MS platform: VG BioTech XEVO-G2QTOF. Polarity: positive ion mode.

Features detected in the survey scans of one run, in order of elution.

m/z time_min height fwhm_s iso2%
321.144 3.98 4.8e2 1 -
225.147 3.98 4.2e2 1 -
89.502 3.99 4.1e2 1 -
165.128 3.99 3.5e2 2 -
113.964 4.00 5.9e2 1 -
184.987 4.00 4.0e2 2 -
147.045 4.00 3.5e2 1 -
156.968 4.00 4.0e2 1 -
156.966 4.01 4.6e2 2 -
225.150 4.01 4.3e2 2 -
111.521 4.02 4.0e2 1 -
503.197 4.02 3.8e2 2 -
113.964 4.02 6.0e2 3 -
358.144 4.03 3.8e2 1 -
159.965 4.03 3.8e2 1 -
98.515 4.03 3.8e2 1 -
112.019 4.03 8.1e2 6 -
503.192 4.03 3.7e2 1 -
397.167 4.04 3.4e2 1 -
164.072 4.04 7.9e2 2 -
96.962 4.04 3.9e2 1 -
184.986 4.04 3.4e2 1 -
321.145 4.05 7.4e2 1 -
171.994 4.05 6.1e2 8 -
386.219 4.05 3.5e2 3 -
169.980 4.06 5.5e2 1 -
96.962 4.06 3.8e2 3 -
171.149 4.06 3.9e2 1 -
199.989 4.07 6.6e2 1 -
158.007 4.07 4.1e2 1 -
90.507 4.07 3.5e2 1 -
89.507 4.08 6.6e2 2 -
169.976 4.09 5.8e2 1 -
397.157 4.10 3.5e2 1 -
160.076 4.10 6.7e2 2 -
111.522 4.10 3.4e2 8 -
165.055 4.10 6.6e2 3 -
148.048 4.11 6.0e2 2 -
113.964 4.11 5.2e2 2 -
154.991 4.11 4.8e2 3 -
158.000 4.12 3.4e2 2 -
175.150 4.12 5.9e2 1 -
90.505 4.13 3.7e2 1 -
184.986 4.13 4.4e2 1 -
158.004 4.14 5.7e2 6 -
219.102 4.14 4.2e2 1 -
96.960 4.15 4.1e2 2 -
209.153 4.15 4.0e2 3 -
159.963 4.15 5.9e2 1 -
191.146 4.16 7.0e2 3 -
113.966 4.16 4.7e2 2 -
336.085 4.16 4.1e2 3 -
201.054 4.16 3.4e2 2 -
489.139 4.17 4.1e2 2 -
137.990 4.17 3.5e2 2 -
171.993 4.19 6.5e2 3 -
432.260 4.19 5.6e2 3 -
189.128 4.19 4.3e2 3 -
512.214 4.19 4.5e2 2 -
512.204 4.19 4.1e2 3 -
207.139 4.20 5.1e2 3 -
137.988 4.20 3.7e2 3 -
159.965 4.20 3.6e2 2 -
199.988 4.20 5.6e2 2 -
171.995 4.21 4.7e2 3 -
184.986 4.21 4.1e2 1 -
169.978 4.21 7.4e2 10 -
177.056 4.22 8.3e2 2 -
90.506 4.22 4.6e2 1 -
199.988 4.22 3.9e2 0 -
336.087 4.22 3.9e2 1 -
356.123 4.22 4.6e2 1 -
96.962 4.22 4.5e2 5 -
227.165 4.23 3.5e2 1 -
113.965 4.23 5.4e2 3 -
199.991 4.23 5.1e2 1 -
287.139 4.23 4.6e2 2 -
452.221 4.24 3.8e2 1 -
361.142 4.24 4.0e2 2 -
351.013 4.24 4.6e2 1 -
735.069 4.24 5.5e2 0 -
734.080 4.24 3.4e2 1 -
703.154 4.24 5.7e2 1 -
119.050 4.25 4.8e2 2 -
395.009 4.25 5.9e2 1 -
364.075 4.25 4.4e2 3 -
736.097 4.25 4.3e2 1 -
734.095 4.25 3.4e2 1 -
1415.250 4.25 5.0e2 2 -
1077.185 4.25 4.6e2 1 -
391.064 4.25 4.4e2 1 -
209.044 4.26 5.9e2 1 -
326.067 4.26 4.7e2 1 -
531.114 4.26 4.3e2 1 -
633.112 4.26 4.0e2 1 -
913.344 4.26 6.4e2 2 -
503.119 4.26 4.0e2 1 -
681.166 4.26 4.2e2 1 -
1416.255 4.26 3.4e2 1 -
1076.170 4.26 8.2e2 2 -
355.067 4.26 6.4e2 3 -
1074.164 4.26 6.0e2 2 -
633.103 4.26 3.5e2 1 -
369.100 4.26 3.8e2 1 -
358.113 4.26 7.5e2 2 -
545.125 4.26 6.1e2 1 -
351.016 4.26 4.5e2 2 -
373.075 4.26 3.9e2 1 -
518.139 4.27 7.7e2 3 -
395.003 4.27 5.8e2 2 -
736.086 4.27 5.3e2 1 -
413.020 4.27 4.4e2 2 -
393.994 4.27 3.7e2 1 -
194.057 4.27 3.4e2 2 -
698.190 4.27 3.4e2 2 -
545.132 4.27 7.1e2 3 -
275.057 4.27 6.8e2 2 -
737.091 4.27 4.8e2 3 -
324.081 4.27 4.1e2 2 -
332.123 4.27 4.1e2 1 -
355.120 4.27 3.6e2 0 -
503.120 4.27 3.4e2 1 -
209.047 4.27 6.7e2 2 -
326.060 4.27 5.6e2 1 -
401.124 4.27 3.8e2 2 -
342.087 4.27 7.6e2 1 -
369.095 4.27 4.8e2 1 -
412.010 4.27 3.8e2 3 -
391.067 4.28 8.3e2 3 -
231.066 4.28 8.2e2 3 -
695.146 4.28 3.5e2 1 -
469.179 4.28 5.0e2 1 -
326.064 4.28 4.7e2 2 -
435.026 4.28 4.1e2 1 -
373.079 4.28 3.6e2 3 -
737.100 4.28 3.4e2 1 -
325.107 4.28 5.7e2 1 -
469.183 4.29 4.6e2 3 -
355.120 4.29 3.9e2 1 -
226.078 4.29 4.4e2 1 -
89.504 4.29 4.0e2 1 -
275.060 4.29 6.0e2 1 -
207.034 4.29 4.1e2 1 -
680.148 4.29 4.6e2 1 -
158.001 4.29 3.6e2 1 -
127.041 4.29 3.6e2 2 -
735.098 4.30 5.4e2 1 -
730.342 4.30 4.0e2 1 -
207.140 4.30 5.1e2 1 -
183.970 4.30 4.1e2 3 -
194.086 4.30 3.7e2 1 -
194.082 4.30 4.9e2 2 -
518.142 4.30 4.9e2 2 -
301.120 4.30 4.7e2 2 -
729.347 4.31 5.5e2 1 -
729.336 4.31 5.4e2 2 -
184.985 4.31 4.0e2 1 -
194.060 4.31 3.9e2 1 -
410.230 4.31 6.6e2 1 -
213.096 4.31 5.5e2 2 -
342.086 4.32 3.9e2 1 -
545.128 4.32 4.7e2 1 -
335.162 4.32 3.8e2 2 -
387.152 4.32 5.3e2 4 -
734.079 4.32 5.1e2 1 -
736.092 4.32 3.6e2 1 -
177.052 4.32 6.2e2 0 -
231.976 4.32 3.5e2 4 -
231.068 4.32 3.5e2 2 -
735.102 4.33 5.3e2 1 -
207.037 4.33 3.7e2 1 -
224.069 4.33 3.5e2 2 -
209.046 4.33 7.1e2 2 -
393.994 4.33 3.5e2 1 -
154.990 4.33 4.9e2 4 -
275.053 4.33 4.4e2 1 -
163.039 4.34 7.8e2 2 -
518.136 4.34 4.2e2 3 -
209.049 4.35 4.3e2 1 -
545.131 4.35 3.5e2 1 -
518.148 4.35 3.5e2 2 -
226.078 4.35 3.4e2 2 -
171.149 4.35 4.3e2 1 -
355.120 4.35 6.2e2 2 -
436.037 4.35 4.8e2 1 -
305.151 4.36 7.1e2 2 -
326.062 4.36 3.4e2 1 -
317.149 4.36 6.5e2 1 -
158.003 4.36 4.3e2 4 -
169.981 4.36 4.1e2 1 -
176.046 4.36 3.6e2 0 -
499.175 4.36 4.2e2 0 -
207.138 4.37 7.4e2 2 -
649.132 4.37 5.5e2 2 -
159.965 4.37 4.3e2 4 -
207.031 4.37 3.8e2 1 -
338.123 4.37 5.1e2 1 -
809.291 4.38 3.8e2 2 -
383.120 4.38 4.4e2 1 -
499.166 4.38 4.0e2 1 -
96.962 4.38 3.8e2 1 -
331.118 4.38 5.5e2 2 -
154.994 4.38 3.7e2 1 -
177.055 4.39 5.1e2 1 -
111.986 4.39 3.6e2 2 -
176.045 4.39 3.4e2 1 -
338.123 4.39 4.2e2 1 -
287.141 4.39 3.4e2 4 -
573.278 4.40 3.4e2 1 -
513.105 4.40 5.5e2 3 -
229.977 4.40 4.0e2 3 -
325.110 4.40 4.1e2 2 -
225.076 4.40 3.4e2 2 -
90.510 4.41 3.8e2 2 -
365.171 4.41 3.6e2 1 -
217.109 4.41 3.5e2 2 -
199.989 4.42 4.6e2 2 -
156.967 4.42 3.4e2 2 -
601.269 4.42 3.4e2 1 -
175.038 4.42 5.1e2 1 -
158.004 4.42 4.6e2 4 -
154.993 4.42 5.2e2 1 -
325.054 4.43 5.0e2 2 -
154.990 4.43 4.4e2 2 -
184.986 4.43 4.1e2 1 -
171.150 4.44 3.5e2 1 -
171.994 4.44 6.1e2 8 -
156.966 4.44 3.6e2 2 -
336.162 4.45 4.8e2 1 -
154.990 4.45 4.0e2 2 -
373.117 4.45 4.0e2 1 -
206.552 4.45 3.6e2 2 -
637.290 4.46 7.1e2 3 -
691.295 4.46 6.1e2 1 -
434.078 4.46 3.7e2 2 -
373.125 4.46 3.4e2 1 -
215.559 4.46 5.4e2 1 -
169.977 4.46 6.4e2 3 -
331.116 4.46 4.1e2 1 -
165.074 4.46 7.9e2 1 -
357.144 4.46 6.6e2 2 -
208.072 4.46 4.5e2 2 -
339.075 4.46 4.1e2 3 -
317.051 4.46 3.8e2 1 -
670.317 4.46 5.7e2 2 -
216.558 4.47 3.4e2 1 -
340.083 4.47 7.2e2 2 -
380.217 4.47 5.6e2 1 -
747.316 4.47 4.8e2 0 -
573.274 4.47 4.1e2 2 -
335.063 4.47 6.7e2 3 -
468.218 4.48 4.9e2 1 -
237.114 4.48 4.5e2 3 -
380.222 4.48 3.6e2 1 -
747.327 4.48 7.3e2 1 -
113.965 4.48 5.5e2 5 -
500.204 4.48 4.3e2 3 -
154.989 4.48 4.4e2 1 -
171.149 4.48 3.8e2 1 -
199.988 4.48 3.6e2 3 -
191.035 4.49 4.7e2 3 -
96.962 4.49 3.6e2 2 -
468.209 4.49 5.7e2 1 -
124.077 4.49 5.5e2 4 -
513.206 4.49 3.6e2 1 -
152.072 4.49 6.3e2 4 -
651.266 4.49 4.3e2 1 -
636.279 4.49 5.6e2 1 -
601.269 4.50 3.8e2 1 -
340.078 4.50 7.5e2 2 -
747.321 4.50 5.8e2 1 -
112.520 4.50 3.7e2 1 -
191.145 4.51 3.9e2 0 -
113.018 4.51 3.5e2 1 -
573.267 4.51 3.4e2 1 -
468.213 4.51 5.1e2 1 -
169.978 4.51 6.9e2 2 -
158.004 4.51 5.6e2 1 -
154.989 4.52 4.1e2 1 -
601.260 4.52 3.6e2 1 -
648.135 4.52 5.2e2 2 -
335.159 4.52 4.2e2 1 -
110.523 4.52 3.6e2 0 -
184.985 4.53 5.2e2 1 -
113.965 4.53 4.6e2 1 -
89.504 4.55 4.4e2 1 -
113.964 4.55 5.9e2 3 -
152.071 4.56 4.9e2 3 -
130.007 4.56 3.9e2 1 -
648.132 4.56 3.9e2 2 -
339.077 4.56 3.7e2 0 -
156.968 4.56 4.0e2 1 -
339.073 4.56 4.1e2 2 -
158.003 4.57 5.5e2 3 -
90.507 4.57 3.6e2 1 -
98.512 4.58 3.4e2 1 -
339.067 4.58 3.4e2 1 -
124.076 4.58 4.9e2 2 -
158.006 4.58 3.9e2 1 -
487.127 4.58 7.1e2 1 -
199.989 4.59 5.2e2 7 -
158.002 4.59 4.3e2 1 -
171.149 4.59 4.2e2 1 -
823.337 4.59 3.7e2 3 -
156.967 4.59 3.5e2 1 -
159.962 4.59 3.8e2 1 -
96.961 4.59 4.1e2 2 -
487.122 4.60 6.3e2 1 -
635.274 4.60 4.7e2 1 -
137.988 4.60 4.2e2 4 -
191.035 4.61 5.5e2 2 -
191.140 4.61 5.3e2 1 -
191.144 4.61 5.8e2 1 -
237.112 4.61 5.2e2 2 -
111.520 4.61 3.6e2 1 -
89.507 4.62 6.7e2 1 -
90.507 4.62 3.5e2 1 -
191.144 4.62 5.6e2 1 -
335.062 4.62 3.9e2 2 -
487.126 4.62 3.8e2 1 -
231.053 4.63 5.2e2 1 -
89.506 4.63 6.7e2 1 -
388.160 4.63 8.3e2 2 -
199.992 4.64 3.4e2 1 -
199.988 4.64 4.9e2 3 -
127.039 4.64 5.2e2 2 -
231.052 4.64 4.9e2 1 -
154.988 4.65 4.8e2 1 -
647.138 4.65 4.8e2 1 -
388.161 4.65 5.3e2 1 -
96.962 4.65 4.2e2 4 -
647.121 4.66 7.1e2 2 -
90.506 4.67 3.7e2 1 -
159.964 4.67 3.6e2 3 -
154.990 4.71 7.2e2 2 -
647.128 4.71 6.5e2 3 -
111.523 4.71 3.9e2 1 -
199.991 4.71 4.4e2 1 -
207.139 4.72 3.7e2 1 -
279.096 4.72 3.7e2 1 -
124.076 4.73 3.5e2 4 -
158.004 4.73 5.0e2 5 -
175.149 4.73 3.5e2 2 -
340.079 4.74 3.4e2 2 -
647.117 4.74 3.6e2 1 -
156.967 4.74 4.4e2 2 -
111.987 4.75 3.5e2 1 -
139.988 4.75 3.6e2 1 -
279.093 4.76 4.0e2 1 -
355.187 4.76 3.6e2 0 -
183.088 4.77 5.4e2 1 -
171.150 4.77 3.3e2 7 -
152.070 4.77 3.6e2 1 -
165.074 4.78 4.3e2 2 -
357.145 4.78 4.8e2 2 -
184.985 4.78 4.0e2 2 -
317.149 4.79 3.5e2 0 -
430.108 4.79 7.0e2 2 -
357.141 4.79 3.6e2 1 -
669.325 4.79 3.5e2 1 -
152.070 4.79 5.1e2 1 -
317.154 4.79 4.1e2 1 -
171.991 4.80 4.3e2 1 -
406.084 4.80 3.5e2 1 -
152.072 4.80 4.9e2 3 -
512.205 4.81 3.8e2 4 -
635.265 4.81 3.6e2 1 -
357.150 4.81 3.5e2 1 -
209.156 4.81 6.6e2 2 -
303.136 4.82 7.1e2 3 -
587.289 4.82 6.2e2 1 -
285.124 4.82 4.7e2 3 -
457.210 4.82 4.6e2 2 -
124.076 4.82 3.5e2 2 -
287.137 4.82 3.4e2 1 -
137.989 4.82 4.0e2 6 -
96.962 4.83 4.1e2 3 -
90.507 4.83 3.8e2 1 -
171.994 4.83 6.3e2 2 -
159.963 4.83 3.8e2 1 -
457.203 4.83 3.7e2 1 -
285.128 4.83 4.1e2 1 -
141.956 4.83 3.7e2 1 -
116.073 4.83 5.1e2 1 -
141.962 4.84 7.7e2 1 -
113.965 4.84 5.9e2 4 -
329.108 4.84 3.8e2 1 -
651.267 4.84 3.5e2 3 -
481.224 4.84 5.9e2 3 -
329.097 4.84 3.6e2 1 -
171.149 4.84 3.6e2 1 -
212.093 4.85 6.8e2 3 -
480.219 4.85 3.6e2 1 -
635.282 4.85 3.9e2 1 -
605.288 4.85 4.5e2 2 -
329.104 4.86 5.2e2 1 -
123.069 4.86 4.9e2 3 -
184.986 4.86 4.2e2 2 -
328.603 4.86 5.4e2 2 -
571.254 4.87 3.7e2 2 -
